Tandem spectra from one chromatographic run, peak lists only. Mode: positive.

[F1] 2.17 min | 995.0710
> 50 % | 922.010
15–50 % | 612.403 922.999
≤ 15 % | 307.114 467.959 497.485 506.911 631.482 666.885 688.644 708.674 710.929 724.619 776.832 819.240 850.787 886.012 979.953

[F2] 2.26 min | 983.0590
> 50 % | 922.011
15–50 % | 923.027
≤ 15 % | 307.079 354.269 372.963 437.454 528.027 577.875 660.774 723.938 776.026 787.193 865.164 892.896 897.881 911.773 924.069 943.997

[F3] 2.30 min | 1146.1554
> 50 % | 943.986
15–50 % | 323.050 332.985 511.480 670.719 857.658 944.985 1125.987
≤ 15 % | 185.044 452.941 599.943 646.042 824.852 922.000 962.676 1104.020 1112.898 1143.881

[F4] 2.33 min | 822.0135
> 50 % | 822.015
15–50 % | 226.966 233.111 310.072 449.797 465.813 534.944 556.642 594.104 596.863 634.838 635.973 687.046 693.967 694.716 705.107 720.068 805.377

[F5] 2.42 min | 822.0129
> 50 % | 822.016
15–50 % | 178.051 217.854 301.070 344.060 345.867 444.831 450.942 453.992 463.055 505.768 545.867 560.466 594.025 601.076 612.923 653.309 685.113

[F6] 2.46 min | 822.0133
> 50 % | 822.023
15–50 % | 208.085 265.148 279.092 401.031 413.274 422.869 504.022 565.972 612.761 615.990 632.794 687.148 690.035
≤ 15 % | 476.053 647.948 765.085 815.109

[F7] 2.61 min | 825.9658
> 50 % | 825.963
≤ 15 % | 301.070 431.221 479.037 518.505 530.496 603.010 608.901 630.943 659.005 680.011 702.956 711.950 734.459 796.890 821.995 822.039 823.005

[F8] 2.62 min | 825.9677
> 50 % | 825.967
≤ 15 % | 275.945 287.958 397.170 479.128 502.942 541.045 543.224 581.923 595.063 602.963 608.868 610.011 725.194 772.165 777.265 821.998 823.059

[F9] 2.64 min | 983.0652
> 50 % | 922.012
15–50 % | 923.019
≤ 15 % | 364.939 371.895 529.117 654.550 657.071 675.599 680.978 684.993 720.933 727.876 756.840 762.580 806.655 806.779 829.218 922.133

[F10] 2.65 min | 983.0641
> 50 % | 922.005
15–50 % | 923.036
≤ 15 % | 230.007 236.029 300.052 430.288 483.078 619.102 666.986 694.119 704.330 722.984 748.797 807.999 924.024 932.931 943.984 945.074

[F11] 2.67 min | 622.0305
> 50 % | 622.021
15–50 % | 295.004 360.002 411.026 446.998 539.999
≤ 15 % | 370.015 393.073 399.108 410.941 452.919 455.994 458.239 478.917 505.168 515.049 525.175 541.009

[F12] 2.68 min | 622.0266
> 50 % | 622.027
≤ 15 % | 229.013 287.948 300.987 333.246 337.029 393.974 416.979 418.958 422.831 445.937 451.025 473.385 474.214 487.002 502.923 546.794 559.026

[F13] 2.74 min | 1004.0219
> 50 % | 943.994
15–50 % | 489.480 944.995
≤ 15 % | 170.023 323.115 385.246 445.964 474.132 528.506 641.064 689.009 718.439 734.418 841.873 850.058 869.194 922.006 944.108

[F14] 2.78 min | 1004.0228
> 50 % | 944.005
15–50 % | 944.999
≤ 15 % | 329.004 362.274 480.936 489.480 500.845 521.133 543.493 694.839 707.108 747.969 791.776 799.051 860.389 922.029 923.247 923.979

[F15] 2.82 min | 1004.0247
> 50 % | 944.002
15–50 % | 944.997
≤ 15 % | 291.152 309.169 431.266 448.518 519.479 538.502 544.833 649.971 652.770 746.245 749.754 761.880 789.975 799.181 921.999 923.011

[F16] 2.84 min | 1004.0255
> 50 % | 943.997
15–50 % | 922.004
≤ 15 % | 269.095 308.265 433.491 439.452 490.522 516.843 545.500 549.822 563.213 565.948 731.396 769.984 770.423 944.985 945.989 995.927

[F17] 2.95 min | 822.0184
> 50 % | 822.016
15–50 % | 435.903 548.661 564.004 662.906
≤ 15 % | 247.129 373.104 405.013 406.916 435.139 443.124 579.150 590.054 599.532 617.340 623.081 698.841 765.242

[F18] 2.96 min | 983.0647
> 50 % | 922.031
15–50 % | 389.023 394.005 405.047 451.502 468.952 699.858 729.972 778.931 923.025 943.971
≤ 15 % | 324.957 368.911 429.087 642.053 733.971 840.554 924.005

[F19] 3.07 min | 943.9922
> 50 % | 943.993
≤ 15 % | 402.092 414.469 451.499 480.481 507.488 540.091 547.044 582.858 590.970 644.892 678.409 784.963 790.029 833.999 865.609 902.012 940.983

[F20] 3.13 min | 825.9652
> 50 % | 825.961
≤ 15 % | 470.855 480.911 487.214 488.204 513.162 536.127 558.031 582.498 586.747 618.758 643.959 667.272 690.080 694.170 717.992 725.060 822.014

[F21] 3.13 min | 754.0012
> 50 % | 711.960
15–50 % | 313.901 369.285 519.686 525.142 561.019 647.164 713.961
≤ 15 % | 190.913 228.925 289.066 341.958 468.996 469.130 479.904 551.038 592.923 697.977

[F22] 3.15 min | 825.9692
> 50 % | 825.967
15–50 % | 823.013
≤ 15 % | 240.972 242.152 278.937 292.022 362.946 409.062 482.911 496.907 523.084 564.310 577.071 600.842 623.853 662.202 693.999 822.007

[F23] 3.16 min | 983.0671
> 50 % | 922.013
15–50 % | 319.979 338.133 558.780 699.633 751.757 758.813 923.004 943.992
≤ 15 % | 233.077 361.010 364.957 417.910 487.092 487.201 525.971 621.790 759.894

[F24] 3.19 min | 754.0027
> 50 % | 711.960
15–50 % | 253.107 352.935 358.961 474.561 713.956
≤ 15 % | 292.899 337.115 345.080 378.096 389.122 435.078 476.042 581.014 593.055 612.049 712.978 736.066

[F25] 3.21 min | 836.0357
> 50 % | 807.995 836.032
15–50 % | 515.555 543.035 663.560 809.022
≤ 15 % | 313.017 453.079 510.124 531.062 557.294 595.015 602.433 641.109 646.573 649.393 669.069 699.114

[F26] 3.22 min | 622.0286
> 50 % | 622.031
15–50 % | 356.225 539.996
≤ 15 % | 186.965 209.006 293.150 296.967 335.167 341.914 353.967 357.096 365.146 365.186 409.077 453.165 460.005 558.042 602.043

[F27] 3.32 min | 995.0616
> 50 % | 922.007
15–50 % | 353.063 480.970
≤ 15 % | 251.171 445.106 485.187 575.966 597.345 611.414 622.009 672.914 723.933 786.062 793.878 849.759 866.682 925.070 930.348

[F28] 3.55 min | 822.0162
> 50 % | 822.021
15–50 % | 200.018 201.119 440.102 492.063 516.140 592.255 719.074
≤ 15 % | 180.072 270.805 312.144 440.867 467.971 555.034 563.258 620.905 647.167 662.613

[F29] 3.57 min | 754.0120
> 50 % | 711.965
15–50 % | 189.959 310.225 356.101 420.996 471.977 479.963 485.992 554.106 567.140
≤ 15 % | 336.968 499.290 505.200 541.130 570.047 582.039 634.145 726.751

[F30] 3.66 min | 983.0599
> 50 % | 922.008
15–50 % | 923.006
≤ 15 % | 249.151 250.149 261.109 302.032 459.071 565.070 609.162 638.043 640.220 710.908 713.516 715.694 744.615 763.366 787.908 923.076

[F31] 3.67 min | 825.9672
> 50 % | 825.960
15–50 % | 823.013
≤ 15 % | 309.130 349.235 439.090 465.485 482.974 538.959 558.296 572.476 600.728 622.944 634.865 639.803 690.789 694.126 751.593 773.085

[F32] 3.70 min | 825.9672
> 50 % | 825.967
≤ 15 % | 203.031 287.049 437.162 457.172 503.116 532.238 572.250 590.827 614.408 615.122 653.714 655.601 662.710 666.690 687.241 707.635 823.994

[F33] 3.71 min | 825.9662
> 50 % | 825.966
15–50 % | 548.000 822.013 823.013
≤ 15 % | 291.090 311.181 358.876 368.840 403.956 444.146 465.186 504.055 542.460 583.576 610.153 658.587 693.948 750.533

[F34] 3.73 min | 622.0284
> 50 % | 622.027
15–50 % | 477.992
≤ 15 % | 182.014 269.106 269.939 303.055 316.082 328.153 443.122 457.973 509.916 510.174 522.027 539.992 569.234 583.306 584.172 590.228

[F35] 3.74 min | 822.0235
> 50 % | 822.019
15–50 % | 284.063 307.179 314.963 360.937 376.910 489.068 541.027 544.099 583.517 588.552 600.029 621.039 659.722 665.094 716.134 727.651 789.160

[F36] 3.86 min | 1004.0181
> 50 % | 943.996
15–50 % | 348.661 427.139 453.073 501.060 594.279 598.869 655.094 667.079 674.210 761.269 763.524 832.932 867.094 872.066 922.007 944.110 944.985

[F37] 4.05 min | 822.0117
> 50 % | 229.034 275.939 284.840 416.212 441.173 454.194 463.007 491.903 514.902 532.968 541.023 555.044 597.622 607.597 655.154 665.082 717.792 785.262

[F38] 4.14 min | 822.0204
> 50 % | 822.026
15–50 % | 183.065 208.132 290.873 395.235 405.042 540.566 555.023 564.957 565.120 572.274 574.244 583.000 625.512 648.327 670.971 705.211 750.088

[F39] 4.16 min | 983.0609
> 50 % | 922.003 923.007
15–50 % | 352.011 473.205 526.079 585.208 633.412 690.965 782.664
≤ 15 % | 386.119 397.478 460.021 524.529 689.001 699.042 748.597 750.629 780.717

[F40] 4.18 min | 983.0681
> 50 % | 922.010
15–50 % | 923.041
≤ 15 % | 175.028 454.690 591.307 644.956 718.007 731.324 734.176 810.135 817.252 836.154 899.097 919.829 922.132 923.001 924.018 951.188

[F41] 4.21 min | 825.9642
> 50 % | 825.970
15–50 % | 467.926 472.944 521.665 530.969 621.193 639.184 823.013
≤ 15 % | 372.913 385.023 411.074 565.967 617.168 629.460 648.530 729.973 787.492 822.005

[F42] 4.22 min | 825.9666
> 50 % | 825.973
15–50 % | 293.133 354.189 583.918 604.453
≤ 15 % | 252.977 259.011 261.087 295.940 451.204 490.109 527.978 550.180 553.130 669.756 789.994 822.024 823.017

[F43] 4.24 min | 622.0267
> 50 % | 622.024
15–50 % | 174.148 194.980 255.097 389.069 463.274 477.978 543.175 551.695 558.023 561.377
≤ 15 % | 415.958 489.060 520.981 532.998 540.016 553.110 593.211

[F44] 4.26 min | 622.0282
> 50 % | 622.032
15–50 % | 192.995 209.056 303.028 316.072 321.061 345.042 370.048 382.089 413.982 444.888 477.983
≤ 15 % | 266.036 356.061 364.932 372.825 540.010 541.004

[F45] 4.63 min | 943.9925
> 50 % | 943.994
≤ 15 % | 257.036 261.988 307.011 345.143 372.919 412.043 424.480 425.123 480.484 498.492 515.361 522.696 683.104 756.780 759.040 789.987 809.791

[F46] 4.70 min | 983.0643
> 50 % | 922.013
15–50 % | 624.017 923.002 943.982
≤ 15 % | 277.080 454.487 477.295 547.337 566.030 658.078 683.203 710.926 770.184 775.059 813.738 818.892 833.792 922.113

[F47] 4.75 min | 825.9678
> 50 % | 825.967
15–50 % | 307.983 315.035 328.146 343.034 382.996
≤ 15 % | 336.233 354.103 458.278 480.940 555.028 557.141 558.990 577.480 600.262 640.972 822.019 824.021

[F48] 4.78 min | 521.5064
> 50 % | 196.141 235.205 295.084 333.084 395.486 396.982 428.087 431.066 442.490 451.494 465.112 485.025 498.492 507.491
15–50 % | 297.142 313.005 410.991 490.293

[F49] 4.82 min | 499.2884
> 50 % | 499.292
15–50 % | 234.965 302.145 323.125 339.975 344.151 432.258 453.956
≤ 15 % | 190.998 253.126 287.172 323.202 360.782 367.212 403.017 437.118 482.297 483.323

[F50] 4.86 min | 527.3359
> 50 % | 527.339
≤ 15 % | 195.100 238.985 259.110 296.931 298.915 327.126 331.225 345.244 380.863 390.059 415.319 425.241 433.940 464.271 465.346 468.145 494.942

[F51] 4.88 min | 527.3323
> 50 % | 527.338
15–50 % | 226.001 339.117 438.274 525.324
≤ 15 % | 204.073 269.186 282.226 285.939 291.036 316.082 323.169 350.035 408.759 409.226 419.059 439.524 495.301

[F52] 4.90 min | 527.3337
> 50 % | 527.340
15–50 % | 409.150 483.335 509.269 525.326
≤ 15 % | 211.060 243.029 300.946 305.158 306.150 328.002 335.954 362.130 369.067 381.237 416.194 435.130 489.498

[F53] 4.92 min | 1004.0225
> 50 % | 943.999
15–50 % | 416.070 448.159 456.958 687.223 731.367 745.711
≤ 15 % | 280.119 391.216 523.270 543.613 598.372 679.389 800.656 886.033 943.489 944.997 974.197

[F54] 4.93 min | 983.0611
> 50 % | 922.015
15–50 % | 465.019 645.012 923.013
≤ 15 % | 193.094 236.027 365.042 424.481 454.932 503.158 507.491 612.741 617.088 627.259 687.983 889.519 900.224 943.997

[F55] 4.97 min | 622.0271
> 50 % | 622.027
15–50 % | 293.000 364.805 464.189
≤ 15 % | 220.918 255.170 307.162 322.743 353.967 354.171 430.005 454.939 455.987 460.127 477.277 540.016 553.237 565.289

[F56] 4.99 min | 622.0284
> 50 % | 622.024
15–50 % | 304.054 416.116 495.986 540.015 558.022
≤ 15 % | 242.935 329.002 375.345 388.931 413.977 434.964 440.260 523.042 530.738 537.258 602.033 619.284

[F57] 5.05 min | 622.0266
> 50 % | 622.033
15–50 % | 292.930 385.078 435.320 475.995 518.996 607.258
≤ 15 % | 278.961 311.196 314.823 324.839 399.251 439.351 464.976 494.955 495.244 540.016 619.358

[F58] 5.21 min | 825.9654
> 50 % | 825.967
15–50 % | 634.931 822.020
≤ 15 % | 348.035 415.098 541.291 543.355 617.214 622.991 627.094 631.169 649.051 665.695 726.925 736.283 738.152 767.140 768.527

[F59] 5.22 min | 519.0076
> 50 % | 312.954 386.472 424.469 433.476 437.309 442.480 451.497 480.475 498.492
15–50 % | 185.072 205.118 284.199 355.092 418.078 432.483 478.104 480.968 502.662

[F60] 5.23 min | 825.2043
> 50 % | 822.022
15–50 % | 287.046 423.079 452.717 478.119 522.195 527.257 529.959 564.520 592.884 596.107 597.594 598.076 627.037 677.976 682.607 711.941 730.375

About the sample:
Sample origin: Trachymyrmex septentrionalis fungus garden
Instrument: maXis
Extract: dichloromethane/methanol
Method: C18 reversed phase, ESI, maXis Q-TOF
Material: fungus garden
Data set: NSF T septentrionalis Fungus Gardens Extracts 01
